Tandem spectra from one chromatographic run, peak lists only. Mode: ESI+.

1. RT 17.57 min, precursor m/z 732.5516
55.0550 16
57.0706 34
67.0548 32
69.0705 45
71.0861 32
81.0703 55
83.0860 46
85.1016 21
86.0968 14
93.0702 14
95.0858 73
97.1015 36
109.1013 37
111.1169 11
121.1012 20
123.1168 15
135.1166 20
184.0729 100

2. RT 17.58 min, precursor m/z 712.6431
57.0706 4
58.0658 4
60.0450 4
60.0815 3
71.0861 5
83.0859 3
85.1015 3
95.0858 3
120.9661 13
144.1015 6
162.1120 5
164.0078 7
296.2938 3
460.3981 15
461.4010 5
474.4138 100
475.4172 30
712.6423 8

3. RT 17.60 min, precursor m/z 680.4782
57.0706 6
70.0657 2
89.0600 3
95.0859 2
115.0867 3
383.1393 13
384.1428 2
439.2016 53
440.2051 13
495.2641 100
496.2674 31
497.2699 2
551.3265 11
552.3297 5

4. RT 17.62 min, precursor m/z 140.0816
56.0502 6
58.0294 7
58.0658 4
59.0611 6
70.0657 3
82.0655 4
95.0607 5
97.0762 8
98.0715 31
98.9844 18
99.0556 12
99.0919 6
100.0759 100
121.0759 3
122.0712 16
123.0916 3
138.1021 18
140.0814 28

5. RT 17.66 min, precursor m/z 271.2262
57.0706 34
67.0548 27
69.0705 53
71.0861 20
81.0704 59
83.0860 45
85.1016 77
95.0859 100
97.1014 38
107.0857 20
109.1013 53
113.0962 81
123.1167 31
124.0869 30
148.0865 27
230.1399 37
231.1225 26
232.0686 33

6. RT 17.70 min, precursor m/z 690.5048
55.0550 18
57.0706 71
67.0548 45
69.0705 58
71.0861 66
81.0703 79
83.0859 65
85.1016 43
93.0702 17
95.0858 100
97.1015 41
109.1013 47
111.1169 16
121.1011 33
123.1168 26
135.1166 31
280.2624 17
549.4869 17

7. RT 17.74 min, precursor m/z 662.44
147.1164 4
165.1270 3
208.1689 4
226.1794 2
233.1893 2
265.2512 3
277.2152 2
339.2890 2
383.1396 6
439.2018 35
440.2059 3
495.2645 100
496.2678 10
521.4178 23
522.4214 9
523.4721 9
551.3273 20
552.3303 2

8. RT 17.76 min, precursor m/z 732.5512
55.0550 22
57.0706 41
67.0548 42
69.0705 58
71.0861 37
81.0703 71
83.0859 55
85.1015 28
93.0703 17
95.0858 94
97.1015 41
107.0857 14
109.1013 46
111.1170 14
121.1011 29
123.1167 18
135.1167 26
184.0729 100

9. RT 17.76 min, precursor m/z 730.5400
151.1477 5
163.1478 5
165.1636 3
177.1631 3
184.0728 37
233.2260 5
247.2414 4
251.2363 4
265.2514 16
266.2545 3
294.2783 9
308.2934 5
325.2727 6
339.2881 6
589.5175 100
590.5209 43
591.5325 31
687.4410 4

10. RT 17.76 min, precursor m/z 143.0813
58.0659 4
59.0611 25
60.0451 14
84.0448 8
84.0814 2
85.0400 45
86.0604 2
99.0557 3
99.0919 2
100.0508 3
100.0760 28
100.0864 6
101.0711 100
102.0667 4
102.0745 5
103.0499 3
121.9661 12
143.0812 8

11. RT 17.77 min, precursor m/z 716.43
149.1321 10
151.1475 4
163.1476 5
219.2098 7
225.1268 9
237.2206 16
239.2366 4
247.2411 7
265.2514 17
280.2625 9
308.2936 5
311.2568 8
339.2882 7
476.4210 5
575.5016 100
576.5051 46
577.5171 41
714.6492 4

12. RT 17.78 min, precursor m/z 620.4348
57.0706 53
73.0289 17
87.0444 15
89.0601 100
90.0636 3
93.0702 3
95.0859 4
121.0647 23
133.0857 39
147.0800 13
149.0956 4
165.0907 13
177.1119 4
184.0727 4
233.1894 27
234.1927 6
277.2154 20
278.2174 4

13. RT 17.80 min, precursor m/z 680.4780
57.0706 7
89.0601 3
95.0857 2
115.0866 3
327.0762 2
383.1394 15
384.1426 3
439.2018 53
440.2050 16
495.2642 100
496.2675 33
551.3269 13
552.3307 4

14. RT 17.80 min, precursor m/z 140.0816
56.0502 8
58.0294 11
58.0658 4
59.0611 6
70.0657 4
82.0656 4
95.0607 7
97.0764 11
98.0716 41
98.9844 16
99.0556 18
99.0920 8
100.0759 100
122.0713 20
123.0552 4
138.0657 4
138.1022 20
140.0814 35

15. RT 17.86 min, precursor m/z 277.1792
57.0706 10
149.0231 30
179.1064 7
235.1686 100
236.1720 17
277.1791 32

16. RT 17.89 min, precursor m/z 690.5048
55.0550 19
57.0706 69
67.0548 51
69.0704 60
71.0861 71
81.0703 86
83.0859 69
85.1016 51
93.0703 17
95.0859 100
97.1014 50
109.1013 50
111.1169 19
121.1012 39
123.1168 33
135.1166 28
280.2625 16
549.4839 19

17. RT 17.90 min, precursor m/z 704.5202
55.0550 17
57.0706 64
67.0548 40
69.0705 49
71.0861 64
81.0703 68
83.0860 57
85.1016 41
93.0702 15
95.0858 100
97.1015 38
107.0858 15
109.1013 50
121.1011 28
123.1168 21
135.1166 27
184.0727 22
563.5020 14

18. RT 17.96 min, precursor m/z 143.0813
56.0501 2
58.0658 4
59.0611 26
60.0451 14
83.0607 3
84.0448 10
84.0812 2
85.0401 46
99.0555 3
99.0919 3
100.0508 4
100.0760 27
100.0867 7
101.0712 100
102.0667 4
102.0746 5
121.9662 15
143.0812 8

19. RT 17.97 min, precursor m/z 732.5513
55.0550 24
57.0706 47
67.0548 47
69.0705 65
71.0861 44
81.0703 80
83.0860 66
85.1016 32
93.0702 17
95.0859 100
97.1015 48
107.0856 16
109.1013 54
111.1169 19
121.1011 28
123.1168 21
135.1166 29
184.0730 89

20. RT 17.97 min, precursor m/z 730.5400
151.1476 5
163.1477 6
165.1638 4
177.1634 3
184.0729 30
185.1283 2
233.2256 6
247.2418 6
251.2360 4
265.2515 16
294.2781 9
308.2940 6
325.2724 6
339.2883 7
589.5176 100
590.5211 48
591.5326 32
687.4439 4

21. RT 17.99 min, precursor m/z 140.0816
56.0502 7
58.0294 11
58.0658 5
59.0611 6
70.0657 4
82.0655 4
83.0608 4
95.0607 6
97.0763 11
98.0715 40
98.9844 13
99.0556 19
99.0920 8
100.0759 100
121.0759 4
122.0713 19
138.1022 22
140.0814 36

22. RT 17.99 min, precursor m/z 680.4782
57.0707 6
327.0729 2
383.1391 13
384.1418 3
439.2019 52
440.2053 15
495.2644 100
496.2677 31
551.3271 12
552.3307 5

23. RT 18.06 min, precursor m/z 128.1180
58.0658 7
59.0610 34
60.0451 9
68.0501 13
70.0657 60
83.0608 12
84.0812 11
85.0401 28
85.0764 60
87.0557 24
87.0920 7
88.0760 7
109.0762 12
111.0917 100
112.0949 7
126.0662 18
126.1024 23
128.1181 20

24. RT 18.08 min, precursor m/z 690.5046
55.0550 19
57.0706 70
67.0548 44
69.0705 61
71.0861 74
81.0703 82
83.0860 68
85.1016 50
93.0702 19
95.0859 100
97.1015 44
109.1013 51
111.1169 20
121.1012 34
123.1168 30
135.1166 30
137.1323 16
280.2628 18

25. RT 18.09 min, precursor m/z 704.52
55.0550 19
57.0706 66
67.0548 40
69.0705 54
71.0861 53
81.0703 67
83.0859 62
85.1015 42
93.0702 19
95.0858 100
97.1015 36
109.1013 44
121.1010 28
123.1169 18
135.1166 24
184.0728 19
495.2648 17
563.5009 16

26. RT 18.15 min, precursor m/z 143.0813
56.0502 5
58.0658 5
59.0611 34
60.0450 15
83.0607 4
84.0448 11
84.0813 3
85.0400 49
97.0765 4
99.0920 4
100.0508 6
100.0760 27
100.0868 9
101.0712 100
102.0667 4
102.0746 5
121.9661 20
143.0810 8

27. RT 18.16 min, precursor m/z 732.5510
55.0549 23
57.0706 48
67.0548 45
69.0704 65
71.0861 44
81.0703 80
83.0859 64
85.1016 35
93.0702 19
95.0858 100
97.1014 52
107.0856 18
109.1013 53
111.1169 16
121.1010 32
123.1167 23
135.1165 24
184.0728 88

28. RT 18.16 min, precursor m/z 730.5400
151.1478 5
163.1476 5
165.1632 3
177.1632 3
184.0729 27
185.1283 3
233.2255 5
247.2412 6
251.2360 4
265.2516 16
294.2782 9
308.2939 6
325.2726 6
339.2887 6
589.5178 100
590.5211 45
591.5327 32
687.4417 6

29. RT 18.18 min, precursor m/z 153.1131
68.0501 19
70.0657 37
72.0814 14
83.0609 17
85.0764 18
89.0601 17
95.0607 28
97.0763 15
109.0761 32
110.0715 73
111.0800 30
111.0917 66
112.0507 22
112.0872 100
124.0868 29
136.0867 33
151.0972 29
153.1128 98

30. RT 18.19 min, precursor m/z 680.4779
57.0706 6
327.0779 2
383.1394 14
384.1420 3
439.2018 53
440.2051 14
495.2643 100
496.2677 33
551.3268 12
552.3295 4

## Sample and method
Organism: Nostoc punctiforme
Mass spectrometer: Q Exactive
Preparation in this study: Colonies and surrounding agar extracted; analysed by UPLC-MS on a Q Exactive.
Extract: colony and surrounding agar
Strain: ATCC 29133 (PCC 73102)
Genotype: wild type
Medium: BG11 agar (with nitrogen)
Data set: Nostoc punctiforme ATCC 29133
